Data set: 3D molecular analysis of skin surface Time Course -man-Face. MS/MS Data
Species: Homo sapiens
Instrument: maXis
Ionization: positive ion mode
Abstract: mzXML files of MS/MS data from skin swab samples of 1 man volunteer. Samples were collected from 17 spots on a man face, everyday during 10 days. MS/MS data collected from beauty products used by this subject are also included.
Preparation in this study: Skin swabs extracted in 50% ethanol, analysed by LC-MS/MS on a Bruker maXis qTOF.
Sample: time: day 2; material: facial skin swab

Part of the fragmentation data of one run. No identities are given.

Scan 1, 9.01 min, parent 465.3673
TOP, 60-100%: 465.371 | MID, 5-25%: 111.880, 225.064, 226.949, 304.373, 352.074, 381.366, 426.292, 433.348, 445.723, 459.369, 463.113, 463.165, 463.199, 463.302, 463.366 | LOW, 0-5%: 459.143, 463.336

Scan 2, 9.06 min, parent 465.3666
TOP, 60-100%: 158.962, 226.959, 266.151, 397.668, 405.280, 463.305, 463.351, 463.414 | HIGH, 25-60%: 297.918, 315.678, 403.220, 409.321, 459.767, 462.896 | MID, 5-25%: 214.231

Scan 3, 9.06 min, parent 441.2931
TOP, 60-100%: 438.503, 441.300 | HIGH, 25-60%: 439.501 | MID, 5-25%: 212.246, 256.295, 259.171, 270.307, 288.245, 303.097, 371.221, 412.840, 439.023, 439.380 | LOW, 0-5%: 325.004, 382.312

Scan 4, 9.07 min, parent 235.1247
TOP, 60-100%: 184.803, 193.125

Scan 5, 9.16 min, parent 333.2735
TOP, 60-100%: 333.272 | HIGH, 25-60%: 144.987, 200.027, 229.275 | MID, 5-25%: 252.763, 267.974

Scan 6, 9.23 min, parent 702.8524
TOP, 60-100%: 430.910 | HIGH, 25-60%: 158.962, 226.950, 362.922, 498.907, 566.882, 566.895 | MID, 5-25%: 169.025, 226.840, 313.132, 337.089, 365.128, 431.921, 432.917, 437.178, 498.396, 563.473, 568.544, 632.466, 634.859, 658.064, 670.960, 677.093, 681.409, 683.452, 688.519, 699.524, 700.620

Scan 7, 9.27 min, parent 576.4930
TOP, 60-100%: 576.491 | MID, 5-25%: 149.861, 204.129, 269.124, 338.287, 531.721, 534.432, 573.451, 574.362, 574.905 | LOW, 0-5%: 90.039, 142.940, 164.919, 210.927, 232.959, 336.920, 378.845, 427.354, 430.908, 440.847, 464.894, 507.258, 523.251, 526.666, 547.174, 562.177, 573.531, 574.156

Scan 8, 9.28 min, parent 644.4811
TOP, 60-100%: 640.943, 641.443 | MID, 5-25%: 232.907, 576.494, 577.483, 609.237, 640.443, 641.947, 642.451, 642.954 | LOW, 0-5%: 362.909, 371.160, 507.146, 563.462, 573.448, 574.442, 596.181, 599.378, 599.690, 611.361, 611.928, 633.932, 635.466, 639.980, 640.060, 641.137, 641.234, 641.582

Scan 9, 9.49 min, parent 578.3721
TOP, 60-100%: 578.371 | HIGH, 25-60%: 531.355, 576.496 | MID, 5-25%: 100.862, 164.929, 185.186, 210.927, 227.197, 247.130, 272.249, 299.327, 306.901, 307.187, 314.281, 342.298, 399.398, 446.882, 469.360, 473.483, 493.229, 502.872, 511.352, 566.894, 575.428, 575.892, 576.330, 576.461, 576.841

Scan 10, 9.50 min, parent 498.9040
TOP, 60-100%: 226.950 | MID, 5-25%: 149.131, 158.962, 227.955, 294.939, 362.050, 362.927, 430.904, 468.287, 496.301 | LOW, 0-5%: 117.125, 158.197, 263.122, 320.860, 352.887, 363.923, 378.432, 381.333, 430.330, 431.905, 435.183, 480.358, 482.397, 495.392, 496.350, 496.833, 497.144, 497.363

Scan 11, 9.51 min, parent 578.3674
TOP, 60-100%: 575.064, 576.493, 578.363 | HIGH, 25-60%: 164.914, 226.951, 242.921, 251.189, 285.187, 353.265, 357.245, 375.889, 378.900, 431.930, 467.365, 475.207, 531.350, 532.043, 537.391, 542.371, 550.518, 556.460, 562.528, 575.413, 576.110, 576.396, 576.449 | MID, 5-25%: 469.385, 575.312

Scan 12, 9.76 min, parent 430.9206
TOP, 60-100%: 226.952 | MID, 5-25%: 90.977, 92.127, 158.962, 159.082, 187.795, 228.019, 228.952, 245.129, 250.880, 294.942, 313.843, 332.936, 362.927, 409.701, 426.738, 428.306, 429.322, 429.374 | LOW, 0-5%: 227.947, 229.962, 294.911, 369.124, 429.287

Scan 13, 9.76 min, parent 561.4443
TOP, 60-100%: 561.445 | MID, 5-25%: 145.095, 158.964, 167.211, 210.962, 226.948, 245.254, 269.086, 269.883, 281.296, 285.247, 287.960, 354.890, 381.279, 399.314, 429.328, 431.885, 454.453, 481.105, 483.290, 494.308, 515.437, 527.348, 555.643, 558.442, 558.456, 559.394, 559.563
